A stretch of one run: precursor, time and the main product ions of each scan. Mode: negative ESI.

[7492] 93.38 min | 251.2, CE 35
(209.2,100.0),(233.2,12.8),(207.0,11.1),(251.3,5.8),(195.2,5.5),(223.2,5.3),(235.1,3.5),(215.0,3.3),(85.3,2.8),(82.8,2.3)

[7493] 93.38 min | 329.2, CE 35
(311.4,100.0),(249.3,29.4),(293.3,16.6),(313.2,11.3),(267.3,5.8),(235.4,5.0),(283.5,3.3),(285.2,2.8),(255.2,2.4),(233.2,2.4),(282.7,2.0)

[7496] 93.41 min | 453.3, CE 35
(407.3,100.0),(435.4,5.8),(434.6,2.0)

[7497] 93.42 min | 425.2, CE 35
(407.2,100.0),(353.2,34.0),(379.1,25.0),(408.4,16.8),(173.2,14.0),(363.6,12.6),(367.5,11.6),(351.6,9.9),(256.0,8.8),(405.0,8.8),(327.5,8.4),(390.3,7.1),(195.1,6.7),(323.4,6.5)

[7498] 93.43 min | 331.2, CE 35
(313.4,100.0),(251.3,57.7),(312.7,32.9),(268.1,13.6),(295.1,12.6),(315.3,9.9),(287.3,7.9),(269.3,7.5),(285.2,7.3),(193.3,6.1),(221.1,5.8),(253.0,5.7),(237.2,5.3),(215.0,5.0)

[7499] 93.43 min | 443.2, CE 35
(425.2,100.0),(387.3,68.5),(389.4,34.1),(353.4,32.2),(424.3,25.3),(428.5,25.0),(408.1,22.4),(399.5,22.3),(407.3,20.1),(388.4,19.7),(223.3,19.5),(426.0,17.6),(355.5,14.1),(335.4,12.6)

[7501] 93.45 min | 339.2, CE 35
(321.3,100.0),(271.2,18.1),(323.4,15.6),(183.0,12.6),(295.3,8.2),(322.0,8.1),(311.2,7.1),(184.0,3.8),(275.3,3.0),(277.2,2.7),(339.4,2.2),(303.2,2.0),(197.1,2.0)

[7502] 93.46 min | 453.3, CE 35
(407.4,100.0),(435.1,12.0),(409.7,3.9),(436.0,3.1)

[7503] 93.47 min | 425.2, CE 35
(407.3,100.0),(381.3,15.0),(389.1,14.4),(408.4,13.5),(379.2,12.3),(353.3,11.8),(277.0,10.6),(279.2,9.3),(311.2,9.3),(425.1,9.1),(255.2,9.0),(363.6,8.3),(368.4,8.3),(383.5,6.7)

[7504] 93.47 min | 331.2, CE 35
(313.4,100.0),(251.3,72.8),(312.7,25.2),(287.0,14.1),(285.0,11.9),(295.4,10.8),(269.2,7.6),(261.2,6.6),(217.1,6.5),(268.2,4.3),(303.2,3.1),(225.4,2.9),(259.0,2.7),(139.0,2.3)

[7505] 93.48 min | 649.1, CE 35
(299.1,100.0),(631.1,77.5),(372.9,72.7),(613.3,66.4),(357.3,58.8),(283.1,53.5),(630.5,45.7),(607.8,32.8),(553.1,32.4),(627.0,31.2),(605.2,30.1),(439.6,29.4),(446.5,29.3),(603.5,29.2)

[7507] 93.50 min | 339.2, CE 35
(321.3,100.0),(323.3,20.5),(271.3,15.0),(183.1,12.4),(295.1,6.6),(245.4,5.1),(311.3,4.6),(277.2,4.5),(322.2,4.4),(285.0,3.2),(339.4,2.8),(170.1,2.3),(283.1,2.3),(265.1,2.2)

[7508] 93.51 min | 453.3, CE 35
(407.3,100.0),(435.1,9.9),(409.4,5.3),(391.6,3.3)

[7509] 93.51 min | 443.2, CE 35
(387.4,100.0),(425.1,78.8),(353.5,27.3),(388.8,22.8),(389.5,19.4),(407.1,16.3),(399.4,15.5),(414.9,11.6),(385.2,11.5),(257.2,10.6),(374.7,9.9),(415.6,8.9),(277.4,8.6),(397.6,8.4)

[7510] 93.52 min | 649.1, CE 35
(373.1,100.0),(631.2,48.1),(299.2,33.3),(613.2,28.0),(587.8,23.6),(357.1,21.4),(632.1,18.2),(520.3,17.6),(629.2,17.5),(605.4,16.6),(283.2,16.1),(446.6,16.0),(425.6,14.0),(648.9,13.1)

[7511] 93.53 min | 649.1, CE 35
(632.6,100.0),(373.3,63.1),(375.2,48.0),(633.4,35.3),(605.0,33.3),(374.2,32.4),(563.2,24.9),(225.9,22.2),(615.4,21.4),(607.4,21.1),(446.8,19.2),(239.2,18.2),(362.5,15.1),(408.3,15.0)

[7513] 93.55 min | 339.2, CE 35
(321.2,100.0),(323.2,31.5),(271.3,21.2),(183.0,6.6),(311.2,5.1),(295.4,4.6),(321.9,3.9),(184.0,3.1),(154.9,3.0),(268.1,3.0),(277.3,2.0)

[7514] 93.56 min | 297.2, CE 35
(253.2,100.0),(279.3,51.1),(261.8,15.5),(183.0,9.1),(225.1,7.1),(181.1,5.9),(237.4,5.1),(198.2,3.9),(281.3,3.8),(280.1,3.3),(235.2,3.1),(281.9,2.9),(213.1,2.7),(241.1,2.6)

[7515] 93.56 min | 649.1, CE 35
(299.1,100.0),(373.1,82.3),(357.1,41.8),(631.3,39.7),(283.3,35.3),(378.0,25.2),(620.9,20.1),(563.6,18.6),(297.3,17.8),(223.2,16.0),(345.1,16.0),(225.2,13.1),(603.6,12.7),(629.0,12.2)

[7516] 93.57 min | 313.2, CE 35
(295.2,100.0),(251.3,58.8),(297.1,54.9),(269.5,22.8),(267.3,16.4),(253.2,15.6),(249.1,8.2),(285.2,7.1),(268.5,5.7),(294.4,5.4),(151.1,4.1),(219.2,3.2),(258.9,2.9),(255.3,2.7)

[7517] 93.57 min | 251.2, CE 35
(209.3,100.0),(233.1,23.3),(207.1,16.7),(223.3,10.0),(195.1,6.2),(215.0,5.4),(160.8,4.8),(251.2,3.4),(225.1,2.6)

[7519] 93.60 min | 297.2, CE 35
(253.3,100.0),(279.2,70.1),(261.9,38.5),(182.9,10.8),(225.3,8.4),(254.3,6.8),(237.3,6.4),(281.1,6.0),(233.2,4.8),(255.1,4.1),(209.2,3.7),(282.0,3.4),(184.0,3.4),(235.5,3.2)

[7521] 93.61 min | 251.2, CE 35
(209.3,100.0),(251.2,14.0),(233.2,11.7),(207.1,11.6),(223.3,9.8),(153.0,4.5),(85.1,4.4),(195.2,3.7),(160.8,3.7),(197.2,3.5),(193.1,3.3),(215.0,2.5),(179.1,2.1),(124.0,2.1)

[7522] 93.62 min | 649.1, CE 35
(373.1,100.0),(299.1,84.5),(605.3,41.8),(607.5,37.1),(632.8,35.5),(606.7,31.9),(597.3,24.3),(225.1,24.0),(375.1,21.5),(405.4,19.8),(591.7,18.1),(564.0,17.4),(374.2,16.9),(565.5,16.4)

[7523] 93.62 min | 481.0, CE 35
(462.4,100.0),(463.4,88.0),(281.1,80.4),(437.0,44.3),(331.1,32.9),(445.2,27.2),(434.5,25.8),(435.3,19.8),(213.0,19.1),(325.2,18.7),(471.0,18.0),(254.9,17.7),(231.1,16.8),(449.4,15.3)

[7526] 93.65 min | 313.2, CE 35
(295.2,100.0),(251.3,57.6),(297.1,53.3),(269.3,21.1),(267.2,11.7),(185.0,9.2),(249.2,8.1),(253.2,7.2),(255.2,6.0),(241.3,5.7),(268.7,5.2),(265.2,4.8),(250.5,4.5),(183.0,3.6)

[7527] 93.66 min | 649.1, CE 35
(373.2,100.0),(375.0,84.3),(387.4,73.3),(632.4,67.8),(283.2,51.2),(299.1,43.6),(633.1,41.9),(622.1,34.5),(605.3,31.3),(597.6,30.0),(614.3,25.2),(612.1,21.4),(511.1,21.1),(637.6,20.1)

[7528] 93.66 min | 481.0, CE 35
(463.3,100.0),(281.1,81.4),(331.2,44.5),(437.5,32.5),(436.2,23.9),(462.4,21.9),(169.0,18.3),(445.0,15.7),(435.3,15.7),(449.4,11.2),(233.1,10.6),(416.3,9.3),(195.1,9.3),(378.0,8.6)

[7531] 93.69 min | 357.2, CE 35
(339.3,100.0),(341.3,22.2),(299.3,8.9),(323.4,8.3),(297.3,6.8),(243.2,6.8),(257.2,5.2),(271.3,4.7),(229.1,4.1),(285.3,3.7),(315.3,3.3),(215.0,3.2),(187.2,2.9),(283.5,2.8)

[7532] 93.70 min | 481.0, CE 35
(463.2,100.0),(281.1,72.5),(331.1,62.5),(434.6,59.7),(462.3,26.0),(437.7,22.7),(444.2,15.9),(467.1,15.1),(268.8,14.8),(420.0,14.3),(436.7,14.0),(168.9,12.2),(421.5,10.9),(277.0,9.5)

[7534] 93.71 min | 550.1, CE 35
(454.3,100.0),(219.9,73.5),(505.2,45.6),(463.4,42.9),(506.2,35.7),(532.3,29.5),(535.3,25.0),(514.3,21.9),(512.0,20.3),(465.3,18.0),(493.3,17.6),(460.3,17.3),(447.4,15.5),(503.0,15.0)

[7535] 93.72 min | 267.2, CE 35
(249.3,100.0),(223.3,11.2),(239.3,9.9),(209.3,4.0),(204.9,2.7),(225.2,2.4),(231.3,2.2),(87.0,2.1)

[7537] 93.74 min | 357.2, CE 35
(339.3,100.0),(341.3,16.8),(323.3,7.7),(299.2,7.1),(229.1,6.3),(201.1,4.5),(297.4,4.3),(271.1,3.9),(315.2,3.9),(285.3,3.2),(263.2,3.2),(257.3,2.7),(185.0,2.7),(215.1,2.6)

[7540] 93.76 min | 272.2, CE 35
(254.2,100.0),(226.2,60.4),(236.2,17.4),(255.0,12.1),(244.7,11.6),(229.1,10.3),(198.1,7.7),(227.8,7.2),(234.2,5.5),(252.3,5.1),(182.1,4.8),(197.0,3.7),(173.2,3.3),(236.8,2.5)

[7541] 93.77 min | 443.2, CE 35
(387.4,100.0),(425.1,57.9),(353.5,50.6),(389.4,38.8),(397.4,38.6),(337.3,28.7),(321.3,21.9),(329.3,15.1),(355.3,12.3),(335.4,12.2),(297.2,12.0),(277.5,11.2),(407.1,10.6),(400.4,10.3)

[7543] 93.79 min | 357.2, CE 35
(339.3,100.0),(341.4,17.3),(323.3,7.9),(271.3,7.3),(215.2,5.4),(229.3,5.1),(299.4,4.1),(243.2,4.0),(227.2,3.7),(315.2,3.5),(285.3,3.5),(283.3,3.1),(255.3,3.0),(339.9,3.0)

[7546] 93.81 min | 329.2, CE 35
(311.4,100.0),(249.3,22.0),(293.4,10.6),(285.2,8.4),(267.2,8.3),(313.3,5.8),(310.7,5.0),(212.7,2.4)

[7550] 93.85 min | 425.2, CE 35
(407.3,100.0),(381.1,27.5),(379.3,25.2),(389.4,25.1),(353.3,22.5),(363.4,14.8),(335.5,13.9),(408.0,13.1),(425.4,10.4),(199.1,8.1),(360.6,7.8),(295.2,7.4),(364.8,7.1),(382.1,6.5)

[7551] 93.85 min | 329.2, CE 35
(311.3,100.0),(249.3,21.4),(293.3,11.0),(313.3,10.1),(267.2,8.5),(235.3,4.3),(251.2,2.9),(281.3,2.4),(285.3,2.4),(239.4,2.3)

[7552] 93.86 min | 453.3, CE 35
(407.4,100.0),(435.2,9.3),(409.3,6.1),(271.5,2.6),(391.6,2.1)

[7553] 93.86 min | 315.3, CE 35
(297.3,100.0),(253.2,39.3),(271.1,5.5),(235.3,3.5),(298.4,3.4),(299.2,2.9),(272.3,2.9),(287.2,2.1)

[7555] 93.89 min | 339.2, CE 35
(321.3,100.0),(323.3,29.2),(271.2,11.8),(295.4,8.0),(183.1,7.7),(311.3,7.3),(285.1,3.5),(339.1,3.4),(303.2,3.3),(155.0,2.7),(281.1,2.7),(129.8,2.3),(169.8,2.2)

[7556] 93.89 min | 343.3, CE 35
(325.3,100.0),(327.3,11.5),(311.3,9.7)

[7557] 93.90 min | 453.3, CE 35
(407.3,100.0),(435.2,5.1),(406.6,3.8)

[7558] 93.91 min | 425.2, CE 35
(407.2,100.0),(353.2,35.8),(380.9,35.0),(408.2,29.9),(237.0,10.9),(185.3,8.5),(357.3,7.9),(367.2,7.6),(351.2,7.3),(375.2,6.1),(347.5,5.9),(397.9,5.3),(379.1,5.1),(337.3,5.0)

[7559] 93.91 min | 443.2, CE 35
(387.4,100.0),(353.3,70.2),(389.4,52.4),(425.2,43.7),(381.4,18.3),(399.5,12.6),(339.4,11.7),(293.2,10.5),(398.6,9.8),(383.1,9.3),(335.1,8.5),(407.4,8.2),(299.4,7.5),(281.4,7.4)

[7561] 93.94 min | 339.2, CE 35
(321.3,100.0),(323.3,18.9),(271.3,11.3),(182.9,10.5),(295.2,4.9),(285.0,2.6),(275.4,2.6),(303.2,2.3),(197.0,2.2),(225.1,2.1)

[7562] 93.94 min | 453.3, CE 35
(407.4,100.0),(435.1,11.4),(409.1,2.8)

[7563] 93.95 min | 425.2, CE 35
(407.1,100.0),(381.4,30.9),(297.7,28.8),(407.8,26.3),(363.5,25.9),(388.9,22.1),(380.5,20.8),(405.0,18.6),(367.5,17.0),(391.1,16.3),(408.4,15.5),(353.0,15.2),(156.8,14.7),(322.4,11.2)

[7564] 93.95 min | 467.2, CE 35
(449.3,100.0),(450.4,41.5),(451.4,2.3)

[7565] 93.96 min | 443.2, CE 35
(425.3,100.0),(387.5,77.8),(399.3,30.8),(389.5,28.6),(388.4,24.1),(337.4,16.0),(353.5,15.6),(335.4,14.6),(236.9,12.0),(426.1,12.0),(179.0,10.1),(326.9,9.5),(407.3,9.4),(211.2,7.2)

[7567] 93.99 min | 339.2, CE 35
(321.2,100.0),(323.3,21.1),(271.3,18.9),(183.0,9.3),(277.2,4.1),(295.4,3.7),(285.2,2.9),(281.3,2.8),(128.9,2.4),(294.5,2.3),(339.3,2.1),(207.3,2.0),(311.2,2.0)

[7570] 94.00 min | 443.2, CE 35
(425.5,100.0),(387.5,84.9),(353.3,72.7),(407.2,46.4),(389.4,44.3),(424.6,24.2),(277.2,21.0),(397.3,21.0),(388.5,21.0),(413.6,20.8),(313.3,20.1),(364.3,20.1),(355.4,19.7),(375.0,19.2)

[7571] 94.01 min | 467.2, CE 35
(449.4,100.0),(450.4,20.8),(448.3,3.3),(421.2,2.7),(422.7,2.4)

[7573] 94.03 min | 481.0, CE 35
(331.1,100.0),(281.0,96.1),(463.3,70.5),(168.9,44.3),(462.4,34.6),(437.4,27.1),(212.9,19.9),(219.0,19.2),(434.2,18.9),(449.4,16.7),(436.4,15.4),(447.2,12.9),(367.0,7.8),(339.8,7.6)

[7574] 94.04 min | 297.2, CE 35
(253.3,100.0),(279.2,66.8),(183.0,13.8),(262.0,13.7),(225.1,6.2),(251.3,5.6),(252.7,5.2),(237.2,4.4),(281.2,4.3),(213.3,3.3),(184.0,3.0),(280.0,2.8),(199.2,2.6),(197.0,2.6)

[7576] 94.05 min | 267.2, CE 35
(249.2,100.0),(239.2,9.0),(223.1,7.8),(225.1,2.3),(207.0,2.3),(267.6,2.1)

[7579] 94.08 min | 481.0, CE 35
(331.0,100.0),(281.1,91.7),(463.4,88.0),(168.9,46.9),(462.3,40.1),(419.6,37.9),(231.0,34.4),(436.8,26.7),(449.5,21.1),(438.0,16.3),(228.4,14.8),(203.2,13.5),(423.1,13.4),(219.2,13.0)

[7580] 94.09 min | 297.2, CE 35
(253.3,100.0),(279.3,53.0),(262.0,12.5),(261.2,9.8),(251.4,7.5),(237.3,5.6),(225.2,5.5),(183.1,5.2),(235.2,4.3),(255.3,3.8),(182.5,3.5),(209.4,3.2),(233.2,3.2),(226.2,2.8)

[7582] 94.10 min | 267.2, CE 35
(249.2,100.0),(239.2,7.9),(223.2,6.6),(211.3,4.4),(225.1,2.1)

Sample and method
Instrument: LTQ-FT (Thermo Fisher Scientific)
Sample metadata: a blank or control run
Dataset: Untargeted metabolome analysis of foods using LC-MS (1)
